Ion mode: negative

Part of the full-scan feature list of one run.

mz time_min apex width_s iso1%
1441.130 3.40 1.0e2 3 129
290.987 3.40 8.2e1 4 -
996.083 3.40 6.9e1 3 -
545.019 3.40 6.4e1 4 -
449.034 3.41 1.9e3 2 -
447.685 3.41 4.9e2 2 -
815.155 3.41 4.2e2 3 40
388.072 3.41 3.6e2 3 16
895.112 3.41 3.5e2 3 40
948.024 3.41 3.2e2 3 44
447.551 3.41 2.3e2 2 -
917.094 3.41 1.3e2 2 48
463.047 3.41 1.1e2 4 -
259.013 3.41 8.1e1 3 -
479.045 3.42 2.5e2 4 19
933.067 3.42 6.8e1 3 -
477.029 3.42 5.9e1 3 -
445.039 3.42 5.8e1 4 -
545.973 3.43 1.6e2 4 -
417.104 3.43 2.4e2 2 -
137.019 3.43 1.6e2 2 -
537.198 3.43 9.5e1 3 -
886.081 3.43 6.2e1 2 -
385.113 3.44 2.5e2 3 19
224.063 3.45 8.8e1 4 -
530.035 3.45 8.4e1 3 -
208.039 3.45 6.7e1 4 -
531.043 3.45 5.5e1 3 -
551.174 3.48 5.2e1 6 -
551.182 3.48 6.9e1 4 -
388.072 3.52 6.7e2 3 15
446.117 3.54 2.3e2 3 -
247.061 3.54 9.1e1 4 -
755.205 3.55 2.7e2 4 -
624.143 3.55 7.0e1 4 -
293.125 3.55 5.8e1 3 -
756.199 3.56 1.2e2 3 29
648.196 3.57 5.4e1 2 -
209.048 3.67 6.7e1 4 -
371.097 3.68 2.5e2 3 -
521.202 3.68 1.5e2 4 35
683.250 3.68 1.3e2 3 -
487.107 3.68 7.3e1 3 -
447.054 3.69 8.6e1 7 -
508.096 3.70 4.5e2 3 -
247.060 3.70 1.7e2 4 -
510.095 3.70 9.0e1 3 -
223.060 3.74 2.6e2 4 11
385.114 3.74 1.7e2 3 -
1133.306 3.74 1.4e2 3 48
554.036 3.74 6.6e1 3 -
792.121 3.74 5.6e1 3 -
739.202 3.75 2.8e3 3 33
385.111 3.75 1.9e2 3 -
838.134 3.75 1.3e2 3 -
839.125 3.75 1.1e2 3 -
742.221 3.75 7.0e1 4 40
1085.302 3.75 1.4e2 2 -
501.124 3.75 1.2e2 5 30
837.176 3.75 5.5e1 5 -
443.998 3.76 1.3e2 3 -
444.002 3.77 1.1e2 3 -
371.098 3.79 9.2e1 3 -
450.057 3.81 6.0e1 3 -
551.173 3.82 2.8e2 5 32
531.040 3.82 2.6e2 6 -
396.172 3.82 9.9e1 4 -
528.030 3.82 5.6e1 6 -
1596.401 3.83 1.5e2 4 106
1181.317 3.83 6.3e1 3 -
1208.281 3.83 5.5e1 4 -
793.221 3.83 5.4e1 3 -
385.089 3.84 4.6e3 3 -
386.111 3.84 1.9e3 3 -
205.043 3.84 1.5e3 3 -
824.144 3.84 9.1e2 4 50
771.227 3.84 7.0e2 2 35
1210.269 3.84 6.7e2 3 83
247.059 3.84 6.6e2 4 17
387.121 3.84 4.1e2 4 18
871.158 3.84 3.9e2 3 46
190.024 3.84 3.9e2 4 14
206.054 3.84 3.1e2 4 -
164.047 3.84 2.3e2 4 10
224.065 3.84 2.1e2 4 -
769.217 3.84 2.1e2 3 44
325.093 3.84 2.0e2 4 -
1157.350 3.84 1.8e2 2 -
795.190 3.84 1.1e2 4 -
116.928 3.84 8.4e1 5 -
875.157 3.84 7.8e1 3 -
427.103 3.84 7.2e1 3 -
860.120 3.84 6.1e1 4 -
367.107 3.84 6.0e1 3 -
265.070 3.85 2.6e2 3 -
607.163 3.85 9.2e1 3 33
473.094 3.85 7.9e1 4 -
841.187 3.85 5.7e1 3 -
485.039 3.85 5.5e1 5 48
530.034 3.86 4.5e2 6 -
533.040 3.86 6.6e1 3 -
526.032 3.86 5.7e1 5 -
581.191 3.86 5.4e1 5 -
468.149 3.87 1.5e2 2 -
593.149 3.88 1.5e2 3 -
232.072 3.89 1.9e2 3 -
233.070 3.89 1.1e2 3 -
755.207 3.89 1.1e2 4 -
549.083 3.91 1.4e2 3 -
547.996 3.92 5.9e1 3 -
478.053 3.92 2.2e3 3 -
479.057 3.92 1.6e3 3 -
575.980 3.92 2.8e2 4 35
873.160 3.92 2.7e2 4 -
480.067 3.92 2.6e2 3 -
861.166 3.92 2.1e2 3 43
875.165 3.92 2.0e2 3 37
955.134 3.92 1.8e2 3 46
1008.047 3.92 1.8e2 3 -
511.056 3.92 7.8e1 3 -
557.017 3.92 7.6e1 3 -
879.182 3.92 7.1e1 3 54
953.119 3.92 5.5e1 3 -
509.054 3.93 3.2e2 4 -
493.058 3.93 2.2e2 4 31
711.111 3.93 6.9e1 4 -
475.043 3.93 5.8e1 3 -
481.058 3.94 3.5e2 5 23
506.116 3.95 5.1e2 4 -
1029.250 3.95 9.0e1 2 -
389.122 3.96 2.7e2 3 -
341.104 3.96 6.0e1 2 -
551.175 3.97 1.8e2 3 26
484.031 3.97 2.3e2 3 48
549.081 3.97 1.5e2 3 -
206.055 3.97 7.2e1 3 -
439.037 3.97 5.5e1 5 -
474.001 3.97 5.1e1 3 -
609.142 3.98 6.5e2 3 31
205.048 3.98 5.2e2 3 -
386.114 3.98 5.1e2 3 25
223.059 3.98 5.0e2 3 15
824.143 3.98 3.0e2 2 -
247.060 3.98 2.0e2 3 -
164.047 3.98 7.6e1 5 -
265.072 3.98 6.8e1 3 -
681.236 3.99 4.6e2 3 36
190.027 3.99 9.9e1 3 -
325.095 3.99 6.1e1 5 -
191.035 3.99 5.2e1 4 -
519.184 4.00 4.4e2 3 -
357.135 4.00 1.2e2 3 -
734.149 4.00 9.1e1 2 -
1255.341 4.00 8.3e1 5 -
667.185 4.01 1.8e2 7 41
431.190 4.03 4.2e2 4 -
485.104 4.03 6.1e1 2 -
433.207 4.03 6.1e1 3 -
352.100 4.03 7.2e1 3 -
369.083 4.04 3.7e2 4 20
505.172 4.04 6.4e1 5 -
460.138 4.06 6.5e1 4 -
474.107 4.09 1.3e2 3 -
755.200 4.10 1.9e2 4 -
533.169 4.12 1.1e2 3 -
667.185 4.14 6.1e1 7 -
593.148 4.14 2.5e2 3 34
1394.257 4.14 8.6e1 5 -
675.115 4.14 8.0e1 5 54
551.178 4.14 6.9e1 8 -
385.110 4.14 5.7e1 3 -
1341.335 4.15 1.4e3 4 64
648.158 4.15 1.1e3 4 67
825.244 4.15 3.7e2 4 46
567.134 4.15 1.8e2 4 54
1395.256 4.15 1.3e2 4 45
1297.353 4.15 7.7e1 4 -
675.124 4.15 7.0e1 4 -
1359.349 4.16 2.0e2 5 70
657.164 4.16 1.9e2 4 67
460.129 4.17 3.0e2 4 18
352.103 4.17 2.2e2 3 -
369.081 4.17 1.7e2 3 -
659.121 4.19 7.4e1 3 -
207.029 4.19 1.1e2 3 -
115.004 4.19 7.3e1 3 -
150.030 4.19 5.7e1 4 -
533.168 4.19 5.7e1 3 -
179.034 4.19 5.5e1 4 -
209.043 4.20 2.9e2 3 15
133.014 4.20 1.3e2 3 -
163.039 4.20 1.3e2 3 -
225.041 4.20 1.1e2 4 -
152.048 4.20 7.6e1 4 18
704.037 4.20 7.4e1 3 -
164.045 4.20 7.4e1 4 -
769.199 4.20 5.9e1 3 -
149.022 4.21 6.6e1 5 -
593.142 4.26 3.3e3 4 32
518.169 4.26 1.2e2 4 -
389.128 4.26 5.6e1 4 -
235.118 4.28 1.9e2 4 -
915.274 4.28 1.5e2 5 45
968.196 4.28 6.6e1 4 94
1249.294 4.28 6.5e1 4 -
420.035 4.29 1.9e2 4 42
696.149 4.29 1.6e2 4 -
825.252 4.29 5.7e1 4 -
335.043 4.29 5.3e1 3 -
101.024 4.29 5.2e1 3 -
692.073 4.30 7.4e1 3 -
1359.349 4.31 2.1e2 3 73
657.168 4.31 8.7e1 4 77
581.185 4.32 6.5e1 3 -
623.160 4.34 8.2e1 3 41
753.223 4.36 6.2e2 4 37
591.171 4.37 9.6e1 4 -
475.172 4.39 1.2e2 3 -
480.097 4.39 6.6e1 4 26
697.192 4.41 6.2e1 4 -
402.090 4.41 6.3e1 3 -
739.208 4.44 1.3e2 4 -
797.327 4.47 1.4e2 3 -
813.319 4.47 1.2e2 4 -
578.981 4.50 1.4e2 4 29
358.031 4.50 9.1e1 5 -
480.045 4.51 4.1e3 3 -
481.058 4.51 1.2e3 2 -
482.063 4.51 8.4e2 3 -
483.072 4.51 1.4e2 4 -
959.150 4.51 5.8e1 2 -
525.050 4.51 5.2e1 5 -
477.043 4.52 4.3e3 3 -
478.059 4.52 1.4e3 4 -
446.040 4.52 1.4e3 4 -
479.059 4.52 1.0e3 4 -
447.049 4.52 1.0e3 4 -
509.054 4.52 1.9e2 4 -
575.978 4.52 1.9e2 4 -
958.131 4.52 1.2e2 3 -
955.138 4.52 1.0e2 3 -
1008.046 4.52 9.5e1 3 -
543.064 4.52 8.7e1 5 -
1025.279 4.52 5.2e1 2 -
450.067 4.52 1.2e2 3 -
547.984 4.52 6.1e1 3 -
1012.041 4.52 5.5e1 3 -
464.069 4.53 1.5e2 4 -
739.211 4.54 5.1e1 5 56
432.199 4.56 1.2e2 3 -
485.110 4.56 6.4e1 3 -
431.189 4.57 5.1e2 3 -
530.107 4.57 2.4e2 3 -
531.118 4.57 6.1e1 3 -
753.223 4.58 1.3e2 6 34
931.250 4.58 9.0e1 4 -
577.144 4.61 4.2e3 4 -
578.156 4.61 1.4e3 4 25
579.158 4.61 3.6e2 3 -
676.073 4.61 3.1e2 3 56
677.076 4.61 2.4e2 5 22
1155.317 4.62 7.6e1 3 -
675.112 4.62 6.4e1 3 -
565.191 4.66 1.2e2 4 -
329.140 4.69 1.5e2 4 30
521.201 4.69 1.9e2 3 -
359.144 4.71 7.4e1 5 -
454.019 4.74 7.6e1 4 -
533.160 4.78 8.5e1 4 -
389.127 4.80 3.0e2 6 -
341.107 4.80 1.2e2 4 23
389.124 4.81 2.5e2 8 -
753.224 4.82 1.3e2 4 -
1375.351 4.82 5.4e1 6 83
785.193 4.83 5.1e1 3 -
193.049 4.87 7.5e1 8 -
505.133 4.88 1.3e2 5 40
421.993 4.88 8.1e1 2 -
732.057 4.89 2.9e3 5 56
703.108 4.89 5.6e2 5 31
165.052 4.89 1.6e2 5 -
717.096 4.89 1.2e2 4 -
510.195 4.89 8.4e1 4 -
741.063 4.89 6.5e1 3 -
748.058 4.89 6.0e1 8 -
339.068 4.90 2.6e3 4 -
679.145 4.90 1.8e3 3 30
438.994 4.90 7.0e2 5 29
208.034 4.90 5.9e2 4 -
340.076 4.90 5.2e2 3 -
223.413 4.90 5.1e2 3 -
1019.230 4.90 2.0e2 2 -
728.071 4.90 1.2e2 7 55
737.065 4.90 1.2e2 4 -
649.174 4.90 1.2e2 6 44
166.062 4.90 1.1e2 4 -
163.040 4.90 1.1e2 3 -
239.060 4.90 8.7e1 4 -
223.294 4.90 8.1e1 3 -
1359.328 4.90 6.3e1 2 -
1358.297 4.90 5.2e1 2 -
677.128 4.91 5.2e3 4 34
223.036 4.91 2.4e3 3 -
133.012 4.91 1.2e3 9 -
224.062 4.91 9.8e2 5 -
164.041 4.91 9.5e2 9 -
179.069 4.91 5.3e2 4 -
115.002 4.91 4.7e2 5 6
517.134 4.91 3.6e2 5 28
222.053 4.91 3.5e2 5 -
223.513 4.91 2.5e2 3 -
1073.144 4.91 2.4e2 4 53
225.060 4.91 2.3e2 3 -
711.139 4.91 2.1e2 4 -
149.024 4.91 2.0e2 5 13
665.134 4.91 1.4e2 5 -
341.084 4.91 1.2e2 4 -
807.305 4.91 1.1e2 4 46
209.043 4.91 1.0e2 5 -
371.063 4.91 9.8e1 3 -
147.045 4.91 9.8e1 4 -
180.075 4.91 7.5e1 5 -
1077.144 4.91 6.5e1 4 -
743.107 4.91 6.3e1 5 -
427.101 4.91 7.6e2 7 25
730.050 4.91 5.8e2 9 -
701.128 4.91 2.9e2 4 -
401.124 4.91 2.7e2 8 26
561.124 4.91 2.4e2 4 32
445.116 4.91 2.0e2 5 28
695.146 4.91 1.5e2 5 34
338.064 4.91 1.3e2 5 -
736.083 4.91 1.2e2 7 -
728.063 4.91 1.2e2 8 55
357.136 4.91 7.8e1 4 -
1355.282 4.91 6.6e1 5 80
764.056 4.91 5.1e1 7 -
731.054 4.92 4.4e2 9 -
1070.127 4.92 2.0e2 4 97
342.114 4.92 6.5e1 5 -
483.993 4.95 2.3e2 7 27
395.008 4.95 6.3e1 4 -
577.155 4.96 3.8e2 4 34
970.147 4.96 5.7e1 5 93
741.073 4.96 5.5e1 6 -
737.074 4.97 8.6e1 5 -
1125.058 4.97 6.1e1 5 -
701.120 4.98 2.2e2 6 -
420.987 4.98 1.3e2 4 -
421.993 4.98 1.1e2 7 -
526.008 4.98 1.1e2 4 -
134.019 4.98 7.4e1 4 -
1126.053 4.98 7.2e1 6 -
357.132 4.98 5.5e1 5 -
463.942 4.98 5.4e1 9 -
494.081 5.02 1.0e2 4 -
357.137 5.06 1.8e2 5 20
753.220 5.06 9.0e1 6 -
519.186 5.06 9.0e1 4 -
577.152 5.07 8.4e1 6 -
389.121 5.07 6.9e1 6 -
389.128 5.08 8.9e1 4 -
731.045 5.11 7.0e1 5 -
207.027 5.11 5.7e1 6 -
469.203 5.13 1.1e2 3 26
577.155 5.24 2.0e2 8 33
121.030 5.25 7.4e1 4 -
501.161 5.26 1.2e2 5 -
500.154 5.26 6.1e1 5 -
462.078 5.28 3.0e3 3 -
463.092 5.28 7.6e2 4 -
464.088 5.28 7.0e2 4 -
789.225 5.28 6.5e1 7 -
466.091 5.28 5.9e1 5 -
478.084 5.29 9.7e2 5 22
561.005 5.29 1.1e2 3 30
419.135 5.31 1.0e2 4 -
821.320 5.35 1.7e2 4 48
838.320 5.35 6.2e1 5 -
837.320 5.38 1.0e2 5 -
677.131 5.40 7.7e1 5 -
500.155 5.41 1.3e2 5 -
591.164 5.43 2.6e3 5 33
691.090 5.43 1.3e2 6 -
736.094 5.44 1.9e2 5 35
690.087 5.44 1.1e2 5 -
693.100 5.44 5.3e1 6 -
757.238 5.56 5.4e1 5 43
577.152 5.73 9.7e1 7 32
775.320 5.73 6.4e1 4 39
591.165 5.74 2.0e3 6 32
736.091 5.74 2.0e2 6 46
691.093 5.74 8.4e1 6 -
693.093 5.74 5.2e1 6 -
367.107 5.75 8.4e1 6 -
223.065 5.75 8.3e1 4 -
367.103 5.76 9.1e1 6 -
223.060 5.77 8.3e1 5 -
807.314 5.77 7.1e1 4 -
807.302 5.81 5.2e1 3 -
